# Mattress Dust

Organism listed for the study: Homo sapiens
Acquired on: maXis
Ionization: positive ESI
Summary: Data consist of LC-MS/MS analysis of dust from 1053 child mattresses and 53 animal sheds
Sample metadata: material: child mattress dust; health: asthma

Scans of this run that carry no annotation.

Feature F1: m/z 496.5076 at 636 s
255.233:4 283.263:100 284.267:18 496.507:35

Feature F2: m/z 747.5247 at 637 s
184.073:11 311.302:5 312.301:5 313.298:6 747.521:100

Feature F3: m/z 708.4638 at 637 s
133.087:6 144.079:5 166.090:4 177.111:6 184.077:4 188.100:3 221.138:3 289.166:3 309.279:7 310.289:3 311.294:3 323.252:3 421.240:3 706.604:3 708.463:100

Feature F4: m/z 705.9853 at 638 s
117.091:7 133.087:15 144.078:7 166.090:16 177.112:23 184.073:11 188.102:14 221.137:7 309.184:7 309.278:11 311.293:8 323.254:14 333.189:10 703.495:100

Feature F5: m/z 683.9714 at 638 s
133.087:86 144.078:93 166.089:46 177.112:100 188.102:36 221.138:35 283.262:50 284.271:30 311.297:41 312.301:25 377.215:63 421.241:31

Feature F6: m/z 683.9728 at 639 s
133.087:82 144.077:83 166.090:36 177.113:100 188.103:25 221.142:35 283.261:37 311.298:43 333.192:30 377.214:34 421.240:25

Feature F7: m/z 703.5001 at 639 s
133.087:4 177.113:5 184.073:4 188.105:3 309.276:3 312.297:4 703.498:100

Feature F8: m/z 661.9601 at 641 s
133.086:24 144.077:7 166.091:16 177.112:10 188.103:8 210.116:6 221.141:4 333.192:8 375.194:5 377.212:5 421.243:6 659.470:100

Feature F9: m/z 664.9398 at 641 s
133.086:6 144.077:5 166.092:5 177.113:3 188.100:3 210.117:2 333.186:3 377.214:4 661.480:7 664.937:100

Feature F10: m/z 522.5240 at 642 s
309.280:100 310.282:34 522.524:48

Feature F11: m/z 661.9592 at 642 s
133.086:7 144.077:14 166.091:9 177.112:16 188.104:6 333.188:6 377.212:5 659.471:100

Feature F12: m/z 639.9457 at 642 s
133.087:100 144.077:60 166.089:47 177.114:67 188.102:31 210.115:25 221.137:38 311.294:27 312.295:27 377.215:40 419.219:22 421.238:22 529.398:22 613.329:22

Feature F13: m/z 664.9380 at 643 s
144.077:6 166.089:7 177.109:5 333.185:4 377.213:6 421.247:9 499.263:4 661.482:6 664.938:100

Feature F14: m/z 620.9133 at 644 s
133.087:5 144.079:5 166.090:7 177.111:7 617.447:4 620.913:100

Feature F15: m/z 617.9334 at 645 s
133.086:42 144.077:29 166.091:13 177.111:31 188.102:11 221.137:11 232.128:12 289.163:11 333.188:10 377.213:21 421.244:10 614.346:9 615.442:100

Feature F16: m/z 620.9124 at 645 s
133.087:5 144.076:7 177.111:6 188.105:4 377.213:4 620.912:100

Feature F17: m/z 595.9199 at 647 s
102.067:25 133.086:47 144.077:65 166.091:46 177.112:100 188.104:32 221.141:53 269.244:26 377.216:29

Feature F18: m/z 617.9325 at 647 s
133.086:87 144.076:46 177.113:90 333.187:46 615.445:100

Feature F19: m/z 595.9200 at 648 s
133.087:100 144.076:47 161.117:28 166.087:25 177.111:31 221.137:27 269.248:33

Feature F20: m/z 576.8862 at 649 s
133.086:5 144.078:5 177.113:7 267.281:5 321.327:5 441.358:4 574.570:7 576.885:100

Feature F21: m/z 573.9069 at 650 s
133.086:78 144.077:100 166.090:54 177.111:65 188.106:31 267.279:33 308.288:26 331.171:28 333.186:42 375.194:30 377.217:49 421.240:57 569.313:53 571.408:79

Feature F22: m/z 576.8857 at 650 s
133.087:6 144.076:5 166.090:5 177.111:7 254.244:4 321.335:7 377.213:6 574.563:11 576.886:100

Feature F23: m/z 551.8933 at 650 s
133.086:100 144.079:56 166.092:60 177.114:36 188.105:32 333.189:40 377.214:34 548.547:35 549.546:56

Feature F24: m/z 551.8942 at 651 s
133.086:74 144.079:87 166.090:47 177.111:100 188.103:45 221.138:44 333.191:41 377.216:43 419.220:46 421.243:36 525.286:46 548.553:46

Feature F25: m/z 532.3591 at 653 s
133.085:7 166.090:5 188.104:5 333.190:7 377.205:6 421.248:8 481.265:4 532.358:100

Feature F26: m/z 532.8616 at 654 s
133.085:13 144.079:7 525.280:7 532.861:100

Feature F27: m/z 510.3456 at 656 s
133.086:6 171.100:8 177.111:6 221.137:8 261.132:6 269.245:5 297.281:15 298.280:5 481.266:5 510.345:100

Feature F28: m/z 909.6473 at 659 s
909.646:100

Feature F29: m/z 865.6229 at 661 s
865.622:100

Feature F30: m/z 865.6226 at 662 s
133.086:2 865.622:100

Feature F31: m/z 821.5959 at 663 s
821.598:100

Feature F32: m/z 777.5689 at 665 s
133.088:1 777.569:100

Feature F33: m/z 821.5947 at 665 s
184.073:2 821.595:100

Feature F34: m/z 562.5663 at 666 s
199.129:8 253.261:7 281.295:77 282.281:37 283.283:12 309.327:5 310.311:5 324.340:6 562.565:100

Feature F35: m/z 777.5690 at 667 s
184.076:1 777.570:100

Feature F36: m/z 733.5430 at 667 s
184.071:1 308.291:1 731.528:2 733.543:100

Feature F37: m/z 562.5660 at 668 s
253.263:6 281.296:49 282.282:29 310.315:4 562.567:100

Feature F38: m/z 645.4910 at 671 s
643.470:1 645.492:100

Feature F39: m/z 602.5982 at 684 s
282.286:7 295.312:33 296.313:7 308.293:9 321.327:13 600.579:6 602.597:100

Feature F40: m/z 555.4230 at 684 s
250.252:7 280.265:5 310.284:5 552.632:5 553.412:8 555.423:100

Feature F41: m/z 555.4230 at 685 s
238.254:6 250.254:5 262.255:5 280.263:16 281.266:8 282.271:5 311.289:4 552.638:8 555.423:100

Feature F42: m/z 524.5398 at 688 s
283.263:37 284.267:12 311.295:100 312.298:22 524.538:57

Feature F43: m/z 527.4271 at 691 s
283.264:7 284.266:7 311.295:21 312.299:9 313.307:4 524.538:8 525.420:3 525.539:12 527.427:100

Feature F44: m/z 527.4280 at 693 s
283.264:6 284.272:3 311.296:17 312.294:8 524.542:8 525.416:4 525.541:6 527.428:100

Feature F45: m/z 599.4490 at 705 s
269.250:28 282.277:21 283.265:16 295.312:50 308.296:14 321.327:45 597.450:17 599.447:100

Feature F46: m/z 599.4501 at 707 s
282.280:31 295.311:55 308.297:19 321.327:100 599.447:44

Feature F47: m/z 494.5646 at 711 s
270.316:4 494.566:100

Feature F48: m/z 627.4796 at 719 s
283.262:5 627.480:100

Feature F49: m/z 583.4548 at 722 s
583.454:100

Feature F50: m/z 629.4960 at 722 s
321.326:3 627.480:12 629.496:100

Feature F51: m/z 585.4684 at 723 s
583.452:67 585.468:100
